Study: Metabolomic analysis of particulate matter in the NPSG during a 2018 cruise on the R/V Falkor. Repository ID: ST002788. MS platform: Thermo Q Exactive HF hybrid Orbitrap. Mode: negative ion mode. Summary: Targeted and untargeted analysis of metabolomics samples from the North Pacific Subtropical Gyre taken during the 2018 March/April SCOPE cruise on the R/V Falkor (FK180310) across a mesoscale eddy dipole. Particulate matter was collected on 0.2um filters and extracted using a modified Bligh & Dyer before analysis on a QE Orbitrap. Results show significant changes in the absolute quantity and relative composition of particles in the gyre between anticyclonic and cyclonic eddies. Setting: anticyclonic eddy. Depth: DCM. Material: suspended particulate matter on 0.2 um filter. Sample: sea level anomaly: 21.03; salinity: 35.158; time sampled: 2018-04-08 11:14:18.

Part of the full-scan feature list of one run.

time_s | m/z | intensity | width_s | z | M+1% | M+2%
124 | 227.092 | 2.5e5 | 20 | - | - | -
124 | 229.108 | 2.3e5 | 29 | - | - | -
124 | 243.087 | 2.1e5 | 41 | - | - | -
124 | 247.119 | 1.8e5 | 21 | - | - | -
124 | 180.033 | 1.8e5 | 6 | - | - | -
124 | 373.187 | 1.6e5 | 11 | - | - | -
124 | 363.166 | 1.6e5 | 80 | - | - | -
124 | 183.066 | 1.3e5 | 5 | - | - | -
124 | 319.140 | 1.2e5 | 24 | - | - | -
124 | 231.124 | 1.2e5 | 8 | - | - | -
124 | 285.134 | 1.2e5 | 6 | - | - | -
124 | 359.172 | 9.2e4 | 6 | - | - | -
125 | 231.087 | 4.9e5 | 28 | - | - | -
125 | 257.103 | 2.5e5 | 62 | - | - | -
125 | 249.098 | 1.4e5 | 55 | - | - | -
125 | 117.091 | 1.3e5 | 47 | - | - | -
125 | 169.086 | 1.3e5 | 26 | - | - | -
125 | 108.056 | 1.2e5 | 7 | - | - | -
125 | 199.061 | 1.2e5 | 7 | - | - | -
125 | 93.008 | 1.0e5 | 5 | - | - | -
126 | 203.092 | 6.2e5 | 13 | - | - | -
126 | 61.002 | 5.2e5 | 7 | - | - | -
126 | 125.060 | 1.7e5 | 21 | - | - | -
126 | 127.075 | 1.2e5 | 28 | - | - | -
127 | 127.039 | 3.5e5 | 128 | - | - | -
127 | 90.970 | 2.0e5 | 36 | - | - | -
127 | 128.034 | 1.8e5 | 63 | - | - | -
128 | 162.067 | 1.3e5 | 8 | - | - | -
128 | 172.976 | 1.0e5 | 16 | - | - | -
128 | 259.082 | 7.8e4 | 7 | - | - | -
128 | 97.065 | 3.5e5 | 129 | - | - | -
128 | 89.023 | 1.3e5 | 10 | - | - | -
128 | 166.050 | 1.1e5 | 21 | - | - | -
129 | 60.977 | 1.8e5 | 26 | - | - | -
129 | 117.055 | 1.6e5 | 54 | - | - | -
129 | 83.049 | 1.4e5 | 37 | - | - | -
130 | 129.055 | 5.3e5 | 153 | - | - | -
130 | 143.070 | 3.6e5 | 36 | - | - | -
130 | 61.027 | 3.1e5 | 29 | - | - | -
130 | 101.023 | 2.0e5 | 21 | - | - | -
130 | 60.979 | 1.6e5 | 11 | - | - | -
130 | 92.020 | 1.4e5 | 22 | - | - | -
131 | 150.055 | 1.6e5 | 15 | - | - | -
132 | 293.161 | 1.2e5 | 10 | - | - | -
133 | 60.957 | 2.9e5 | 24 | - | - | -
133 | 132.983 | 2.8e5 | 34 | - | - | -
133 | 154.946 | 2.7e5 | 34 | - | - | -
133 | 247.082 | 1.4e5 | 22 | - | - | -
133 | 215.128 | 1.3e5 | 19 | - | - | -
134 | 243.160 | 1.5e5 | 8 | - | - | -
135 | 61.036 | 2.4e5 | 25 | - | - | -
135 | 165.018 | 1.8e5 | 84 | - | - | -
135 | 121.075 | 1.3e5 | 7 | - | - | -
137 | 163.062 | 3.8e5 | 6 | - | - | -
137 | 101.060 | 3.6e5 | 46 | - | - | -
137 | 110.035 | 3.1e5 | 5 | - | - | -
137 | 114.018 | 1.6e5 | 8 | - | - | -
137 | 261.098 | 1.4e5 | 33 | - | - | -
137 | 200.173 | 7.5e4 | 5 | - | - | -
138 | 60.967 | 6.8e5 | 6 | - | - | -
138 | 167.087 | 1.5e5 | 17 | - | - | -
138 | 134.960 | 1.3e5 | 35 | - | - | -
138 | 203.056 | 1.0e5 | 8 | - | - | -
138 | 101.034 | 1.0e5 | 13 | - | - | -
139 | 209.045 | 3.0e5 | 15 | - | - | -
139 | 60.974 | 1.6e5 | 13 | - | - | -
139 | 93.000 | 1.3e5 | 8 | - | - | -
140 | 227.352 | 1.7e5 | 20 | - | - | -
140 | 146.024 | 1.3e5 | 4 | - | - | -
142 | 120.056 | 6.0e5 | 6 | - | - | -
142 | 105.045 | 5.9e5 | 6 | - | - | -
142 | 130.040 | 5.3e5 | 6 | - | - | -
142 | 131.035 | 4.6e5 | 6 | - | - | -
142 | 118.040 | 4.4e5 | 5 | - | - | -
142 | 157.051 | 4.2e5 | 4 | - | - | -
142 | 171.067 | 4.2e5 | 5 | - | - | -
142 | 121.051 | 3.9e5 | 6 | - | - | -
142 | 133.051 | 3.1e5 | 4 | - | - | -
142 | 146.071 | 1.9e5 | 6 | - | - | -
142 | 336.328 | 1.3e5 | 9 | - | - | -
142 | 117.091 | 1.1e5 | 20 | - | - | -
142 | 89.023 | 9.9e4 | 8 | - | - | -
143 | 60.869 | 4.8e5 | 7 | - | - | -
143 | 227.347 | 2.3e5 | 59 | - | - | -
143 | 325.185 | 1.2e5 | 8 | - | - | -
144 | 61.009 | 1.7e5 | 50 | - | - | -
144 | 157.086 | 1.4e5 | 12 | - | - | -
147 | 123.901 | 1.9e5 | 8 | - | - | -
147 | 257.140 | 1.2e5 | 11 | - | - | -
148 | 101.034 | 1.1e5 | 9 | - | - | -
149 | 261.135 | 1.5e5 | 20 | - | - | -
149 | 214.081 | 1.0e5 | 8 | - | - | -
149 | 299.150 | 9.4e4 | 18 | - | - | -
149 | 203.056 | 8.8e4 | 7 | - | - | -
150 | 122.966 | 1.4e5 | 11 | - | - | -
151 | 114.935 | 5.2e5 | 11 | - | - | -
151 | 560.876 | 1.6e5 | 70 | - | - | -
151 | 290.133 | 1.5e5 | 12 | - | - | -
151 | 246.930 | 1.5e5 | 12 | - | - | -
151 | 301.166 | 1.0e5 | 17 | - | - | -
153 | 389.182 | 1.2e5 | 7 | - | - | -
154 | 82.040 | 4.4e5 | 5 | - | - | -
154 | 92.024 | 4.3e5 | 12 | - | - | -
154 | 121.028 | 3.8e5 | 17 | - | - | -
154 | 138.066 | 2.6e5 | 8 | - | - | -
154 | 227.129 | 2.1e5 | 159 | - | - | -
154 | 133.051 | 2.1e5 | 6 | - | - | -
154 | 163.062 | 2.1e5 | 12 | - | - | -
154 | 114.019 | 1.7e5 | 7 | - | - | -
154 | 96.055 | 1.1e5 | 5 | - | - | -
156 | 100.039 | 1.3e5 | 21 | - | - | -
156 | 103.039 | 1.3e5 | 59 | - | - | -
157 | 60.869 | 6.0e5 | 14 | - | - | -
157 | 60.957 | 2.9e5 | 29 | - | - | -
157 | 227.201 | 1.5e5 | 14 | - | - | -
157 | 111.044 | 1.0e5 | 10 | - | - | -
158 | 75.008 | 1.7e5 | 20 | - | - | -
158 | 119.034 | 1.6e5 | 53 | - | - | -
158 | 80.916 | 1.4e5 | 26 | - | - | -
159 | 84.008 | 1.8e5 | 63 | - | - | -
159 | 345.156 | 1.5e5 | 18 | - | - | -
159 | 191.092 | 1.4e5 | 49 | - | - | -
160 | 363.166 | 1.5e5 | 19 | - | - | -
160 | 227.092 | 1.3e5 | 64 | - | - | -
160 | 60.016 | 1.1e5 | 9 | - | - | -
160 | 359.172 | 1.1e5 | 11 | - | - | -
161 | 114.935 | 5.4e5 | 10 | - | - | -
161 | 61.027 | 2.9e5 | 29 | - | - | -
161 | 60.974 | 1.9e5 | 47 | - | - | -
161 | 299.150 | 1.2e5 | 7 | - | - | -
162 | 215.165 | 9.5e4 | 16 | - | - | -
163 | 125.035 | 1.5e5 | 32 | - | - | -
164 | 61.010 | 1.8e5 | 12 | - | - | -
164 | 336.328 | 1.6e5 | 47 | - | - | -
164 | 287.114 | 1.4e5 | 22 | - | - | -
164 | 239.140 | 1.1e5 | 9 | - | - | -
164 | 349.187 | 1.1e5 | 16 | - | - | -
164 | 213.073 | 1.1e5 | 13 | - | - | -
165 | 96.959 | 3.9e5 | 16 | - | - | -
166 | 114.935 | 6.5e5 | 8 | - | - | -
166 | 122.966 | 1.1e5 | 9 | - | - | -
166 | 157.015 | 1.0e5 | 15 | - | - | -
167 | 275.150 | 1.9e5 | 20 | - | - | -
167 | 217.072 | 1.6e5 | 17 | - | - | -
168 | 120.056 | 4.8e5 | 8 | - | - | -
168 | 65.013 | 4.4e5 | 6 | - | - | -
168 | 105.045 | 4.2e5 | 6 | - | - | -
168 | 131.035 | 4.1e5 | 6 | - | - | -
168 | 121.051 | 4.1e5 | 6 | - | - | -
168 | 171.067 | 3.7e5 | 5 | - | - | -
168 | 118.040 | 3.7e5 | 5 | - | - | -
168 | 186.078 | 2.6e5 | 6 | - | - | -
168 | 122.035 | 2.0e5 | 7 | - | - | -
168 | 124.051 | 1.7e5 | 7 | - | - | -
168 | 319.140 | 1.5e5 | 41 | - | - | -
168 | 311.169 | 1.1e5 | 7 | - | - | -
168 | 162.959 | 1.0e5 | 12 | - | - | -
169 | 75.008 | 1.8e5 | 113 | - | - | -
169 | 329.161 | 1.1e5 | 12 | - | - | -
170 | 60.978 | 1.3e5 | 12 | - | - | -
170 | 359.171 | 1.1e5 | 16 | - | - | -
170 | 231.124 | 1.1e5 | 12 | - | - | -
171 | 205.159 | 1.1e5 | 12 | - | - | -
171 | 225.113 | 1.0e5 | 12 | - | - | -
171 | 193.071 | 7.3e4 | 7 | - | - | -
172 | 61.001 | 5.8e5 | 5 | - | - | -
172 | 186.113 | 1.9e5 | 33 | - | - | -
172 | 134.960 | 9.9e4 | 9 | - | - | -
173 | 61.017 | 3.9e5 | 13 | - | - | -
173 | 235.082 | 1.6e5 | 50 | - | - | -
173 | 301.130 | 1.5e5 | 20 | - | - | -
173 | 331.140 | 1.4e5 | 51 | - | - | -
174 | 199.097 | 1.4e5 | 64 | - | - | -
174 | 206.075 | 1.1e5 | 23 | - | - | -
175 | 125.060 | 9.4e4 | 19 | - | - | -
175 | 131.035 | 2.6e5 | 12 | - | - | -
175 | 301.166 | 1.4e5 | 19 | - | - | -
176 | 277.166 | 1.4e5 | 70 | - | - | -
177 | 61.003 | 2.6e5 | 10 | - | - | -
177 | 215.165 | 1.3e5 | 43 | - | - | -
178 | 114.935 | 7.0e5 | 20 | - | - | -
178 | 339.904 | 5.1e5 | 23 | - | - | -
178 | 61.027 | 2.8e5 | 22 | - | - | -
178 | 261.135 | 1.3e5 | 21 | - | - | -
178 | 365.182 | 9.7e4 | 9 | - | - | -
178 | 562.875 | 9.4e4 | 7 | - | - | -
180 | 65.997 | 3.0e5 | 25 | - | - | -
180 | 107.024 | 2.4e5 | 19 | - | - | -
180 | 124.051 | 2.4e5 | 14 | - | - | -
180 | 138.066 | 1.9e5 | 9 | - | - | -
180 | 122.035 | 1.6e5 | 20 | - | - | -
180 | 246.930 | 1.3e5 | 13 | - | - | -
180 | 100.039 | 1.2e5 | 20 | - | - | -
180 | 169.086 | 1.2e5 | 15 | - | - | -
180 | 215.129 | 8.4e4 | 5 | - | - | -
181 | 60.869 | 4.6e5 | 17 | - | - | -
181 | 199.133 | 9.5e4 | 10 | - | - | -
182 | 116.933 | 3.3e5 | 52 | - | - | -
182 | 129.018 | 3.2e5 | 192 | - | - | -
182 | 78.918 | 1.1e5 | 8 | - | - | -
182 | 193.071 | 9.1e4 | 5 | - | - | -
182 | 109.941 | 8.3e4 | 7 | - | - | -
183 | 137.035 | 2.5e5 | 18 | - | - | -
183 | 200.173 | 1.4e5 | 14 | - | - | -
183 | 393.213 | 1.1e5 | 19 | - | - | -
183 | 151.039 | 8.1e4 | 5 | - | - | -
184 | 196.910 | 5.6e5 | 16 | - | - | -
184 | 345.156 | 1.6e5 | 17 | - | - | -
185 | 89.023 | 1.4e5 | 5 | - | - | -
185 | 198.923 | 1.3e5 | 10 | - | - | -
185 | 283.119 | 1.3e5 | 9 | - | - | -
185 | 139.075 | 1.1e5 | 5 | - | - | -
186 | 186.078 | 1.8e5 | 15 | - | - | -
186 | 245.139 | 1.5e5 | 31 | - | - | -
186 | 126.904 | 2.6e5 | 9 | - | - | -
186 | 214.080 | 1.2e5 | 12 | - | - | -
186 | 122.966 | 1.1e5 | 18 | - | - | -
188 | 227.344 | 1.8e5 | 4 | - | - | -
188 | 99.019 | 1.8e5 | 17 | - | - | -
188 | 95.024 | 1.4e5 | 13 | - | - | -
188 | 93.045 | 1.2e5 | 12 | - | - | -
188 | 111.019 | 1.1e5 | 16 | - | - | -
189 | 92.024 | 4.4e5 | 21 | - | - | -
189 | 82.040 | 4.4e5 | 4 | - | - | -
189 | 65.013 | 3.8e5 | 19 | - | - | -
189 | 82.029 | 3.2e5 | 5 | - | - | -
189 | 68.013 | 2.9e5 | 8 | - | - | -
189 | 138.066 | 1.8e5 | 7 | - | - | -
189 | 61.009 | 1.6e5 | 46 | - | - | -
189 | 169.069 | 1.5e5 | 15 | - | - | -
189 | 119.034 | 1.2e5 | 31 | - | - | -
189 | 74.024 | 1.2e5 | 13 | - | - | -
190 | 91.029 | 6.3e5 | 6 | - | - | -
190 | 220.179 | 1.3e5 | 6 | - | - | -
191 | 61.027 | 2.9e5 | 13 | - | - | -
191 | 118.040 | 2.7e5 | 6 | - | - | -
191 | 329.161 | 1.3e5 | 35 | - | - | -
192 | 60.016 | 1.2e5 | 9 | - | - | -
192 | 150.055 | 1.1e5 | 8 | - | - | -
193 | 261.098 | 1.8e5 | 37 | - | - | -
193 | 299.150 | 1.6e5 | 19 | - | - | -
193 | 165.018 | 1.5e5 | 34 | - | - | -
193 | 101.034 | 1.4e5 | 48 | - | - | -
193 | 290.133 | 1.2e5 | 6 | - | - | -
193 | 111.044 | 1.2e5 | 35 | - | - | -
194 | 96.976 | 3.3e5 | 152 | - | - | -
194 | 246.930 | 1.4e5 | 7 | - | - | -
194 | 89.023 | 9.4e4 | 12 | - | - | -
195 | 117.055 | 1.2e5 | 14 | - | - | -
196 | 349.187 | 1.3e5 | 16 | - | - | -
196 | 293.125 | 1.3e5 | 13 | - | - | -
196 | 162.066 | 9.8e4 | 18 | - | - | -
197 | 301.129 | 1.6e5 | 29 | - | - | -
197 | 405.213 | 1.4e5 | 13 | - | - | -
197 | 373.187 | 1.3e5 | 24 | - | - | -
197 | 203.056 | 7.9e4 | 5 | - | - | -
199 | 157.086 | 1.2e5 | 23 | - | - | -
199 | 213.073 | 8.7e4 | 10 | - | - | -
200 | 61.115 | 6.5e5 | 24 | - | - | -
200 | 61.036 | 3.2e5 | 65 | - | - | -
200 | 103.039 | 1.5e5 | 22 | - | - | -
200 | 101.023 | 1.2e5 | 53 | - | - | -
200 | 389.182 | 9.6e4 | 7 | - | - | -
201 | 331.177 | 1.8e5 | 90 | - | - | -
201 | 80.916 | 1.5e5 | 33 | - | - | -
201 | 365.182 | 9.4e4 | 6 | - | - | -
203 | 227.345 | 2.2e5 | 49 | - | - | -
203 | 185.154 | 2.1e5 | 27 | - | - | -
203 | 363.166 | 1.6e5 | 66 | - | - | -
203 | 257.140 | 1.6e5 | 44 | - | - | -
203 | 239.140 | 1.4e5 | 23 | - | - | -
203 | 124.998 | 1.2e5 | 11 | - | - | -
203 | 560.876 | 1.2e5 | 9 | - | - | -
204 | 172.957 | 5.4e5 | 154 | - | - | -
204 | 311.169 | 1.3e5 | 6 | - | - | -
204 | 125.035 | 9.5e4 | 7 | - | - | -
205 | 61.001 | 7.1e5 | 9 | - | - | -
205 | 68.013 | 3.0e5 | 6 | - | - | -
205 | 136.051 | 2.9e5 | 10 | - | - | -
205 | 163.062 | 2.7e5 | 9 | - | - | -
205 | 171.067 | 2.6e5 | 5 | - | - | -
205 | 194.075 | 2.4e5 | 19 | - | - | -
205 | 122.035 | 2.4e5 | 6 | - | - | -
205 | 124.051 | 2.0e5 | 13 | - | - | -
206 | 168.004 | 2.1e5 | 25 | - | - | -
206 | 191.092 | 2.0e5 | 3 | - | - | -
206 | 61.008 | 1.3e5 | 14 | - | - | -
206 | 147.066 | 1.2e5 | 7 | - | - | -
207 | 61.027 | 2.8e5 | 12 | - | - | -
208 | 260.122 | 1.2e5 | 6 | - | - | -
208 | 200.173 | 8.6e4 | 8 | - | - | -
208 | 235.119 | 4.0e5 | 46 | - | - | -
208 | 121.028 | 1.5e5 | 26 | - | - | -
208 | 261.135 | 1.5e5 | 47 | - | - | -
208 | 246.930 | 1.1e5 | 16 | - | - | -
208 | 293.124 | 9.9e4 | 6 | - | - | -
209 | 278.133 | 1.9e5 | 56 | - | - | -
209 | 60.974 | 1.7e5 | 27 | - | - | -
209 | 99.019 | 1.2e5 | 19 | - | - | -
209 | 123.044 | 1.0e5 | 6 | - | - | -
209 | 325.185 | 9.2e4 | 7 | - | - | -
210 | 117.091 | 1.2e5 | 12 | - | - | -
211 | 139.031 | 2.6e5 | 19 | - | - | -
211 | 245.139 | 1.2e5 | 8 | - | - | -
211 | 146.024 | 8.1e4 | 6 | - | - | -
213 | 389.182 | 1.2e5 | 10 | - | - | -
214 | 60.957 | 2.2e5 | 9 | - | - | -
214 | 134.960 | 1.3e5 | 28 | - | - | -
214 | 205.108 | 1.3e5 | 18 | - | - | -
214 | 117.055 | 9.7e4 | 15 | - | - | -
215 | 128.034 | 1.4e5 | 12 | - | - | -
215 | 229.072 | 1.1e5 | 7 | - | - | -
216 | 186.006 | 1.6e5 | 11 | - | - | -
216 | 299.150 | 1.5e5 | 45 | - | - | -
216 | 407.193 | 1.1e5 | 7 | - | - | -
216 | 205.159 | 9.9e4 | 12 | - | - | -
217 | 61.017 | 6.0e5 | 6 | - | - | -
217 | 60.957 | 3.1e5 | 119 | - | - | -
217 | 113.060 | 2.2e5 | 28 | - | - | -
217 | 122.966 | 1.1e5 | 28 | - | - | -
218 | 110.975 | 2.6e5 | 14 | - | - | -
218 | 227.202 | 1.7e5 | 39 | - | - | -
218 | 243.087 | 1.6e5 | 95 | - | - | -
218 | 311.169 | 1.1e5 | 6 | - | - | -
219 | 137.060 | 1.1e5 | 6 | - | - | -
219 | 365.182 | 1.0e5 | 13 | - | - | -
219 | 60.016 | 1.0e5 | 8 | - | - | -
219 | 231.124 | 9.7e4 | 10 | - | - | -
219 | 87.008 | 4.9e5 | 256 | - | - | -
219 | 60.974 | 1.9e5 | 31 | - | - | -
219 | 61.009 | 1.8e5 | 29 | - | - | -
220 | 105.045 | 5.8e5 | 4 | - | - | -
220 | 130.040 | 5.0e5 | 11 | - | - | -
220 | 121.051 | 5.0e5 | 4 | - | - | -
220 | 134.035 | 4.6e5 | 5 | - | - | -
220 | 171.067 | 4.0e5 | 7 | - | - | -
220 | 118.040 | 4.0e5 | 6 | - | - | -
220 | 157.051 | 3.8e5 | 4 | - | - | -
220 | 131.035 | 3.7e5 | 5 | - | - | -
220 | 150.066 | 3.5e5 | 5 | - | - | -
220 | 133.051 | 3.1e5 | 14 | - | - | -
220 | 147.066 | 2.9e5 | 5 | - | - | -
220 | 163.062 | 2.2e5 | 7 | - | - | -
220 | 60.976 | 1.2e5 | 7 | - | - | -
220 | 101.034 | 1.2e5 | 8 | - | - | -
220 | 146.024 | 9.6e4 | 5 | - | - | -
221 | 61.027 | 2.9e5 | 30 | - | - | -
221 | 109.941 | 1.4e5 | 11 | - | - | -
221 | 117.055 | 1.3e5 | 6 | - | - | -
221 | 166.050 | 1.0e5 | 18 | - | - | -
221 | 261.098 | 1.0e5 | 9 | - | - | -
221 | 215.165 | 1.0e5 | 9 | - | - | -
223 | 227.347 | 1.8e5 | 11 | - | - | -
223 | 157.015 | 9.2e4 | 5 | - | - | -
224 | 227.092 | 1.7e5 | 16 | - | - | -
224 | 169.086 | 1.1e5 | 15 | - | - | -
225 | 71.013 | 3.3e5 | 34 | - | - | -
225 | 115.039 | 2.4e5 | 68 | - | - | -
225 | 373.187 | 1.1e5 | 26 | - | - | -
227 | 249.098 | 1.6e5 | 79 | - | - | -
228 | 123.901 | 1.4e5 | 66 | - | - | -
228 | 119.034 | 1.3e5 | 39 | - | - | -
228 | 101.023 | 1.3e5 | 14 | - | - | -
228 | 199.133 | 1.0e5 | 13 | - | - | -
229 | 137.940 | 1.3e5 | 20 | - | - | -
229 | 162.959 | 1.2e5 | 6 | - | - | -
229 | 393.213 | 8.7e4 | 9 | - | - | -
229 | 61.017 | 6.9e5 | 5 | - | - | -
229 | 82.953 | 3.1e5 | 14 | - | - | -
229 | 247.119 | 1.5e5 | 42 | - | - | -
229 | 345.156 | 1.3e5 | 35 | - | - | -
230 | 114.935 | 6.5e5 | 17 | - | - | -
230 | 134.046 | 3.4e5 | 18 | - | - | -
230 | 116.933 | 3.3e5 | 73 | - | - | -
230 | 103.039 | 1.5e5 | 40 | - | - | -
230 | 84.008 | 1.5e5 | 27 | - | - | -
230 | 124.998 | 1.3e5 | 24 | - | - | -
230 | 293.125 | 1.2e5 | 45 | - | - | -
231 | 82.029 | 4.7e5 | 9 | - | - | -
231 | 65.997 | 3.5e5 | 14 | - | - | -
231 | 65.013 | 3.1e5 | 13 | - | - | -
231 | 60.980 | 1.8e5 | 8 | - | - | -
231 | 349.187 | 1.2e5 | 11 | - | - | -
231 | 80.916 | 1.1e5 | 7 | - | - | -
232 | 136.051 | 2.8e5 | 7 | - | - | -
232 | 81.045 | 2.7e5 | 7 | - | - | -
232 | 96.056 | 1.5e5 | 5 | - | - | -
232 | 131.035 | 1.4e5 | 22 | - | - | -
232 | 311.169 | 1.0e5 | 7 | - | - | -
233 | 61.005 | 1.9e5 | 11 | - | - | -
233 | 95.024 | 1.4e5 | 5 | - | - | -
233 | 78.918 | 1.2e5 | 11 | - | - | -
233 | 185.118 | 1.1e5 | 10 | - | - | -
233 | 101.034 | 1.1e5 | 6 | - | - | -
233 | 389.182 | 1.0e5 | 9 | - | - | -
234 | 61.027 | 2.5e5 | 28 | - | - | -
234 | 99.019 | 2.1e5 | 10 | - | - | -
234 | 162.066 | 1.6e5 | 9 | - | - | -
234 | 111.019 | 1.5e5 | 9 | - | - | -
234 | 125.035 | 1.5e5 | 13 | - | - | -
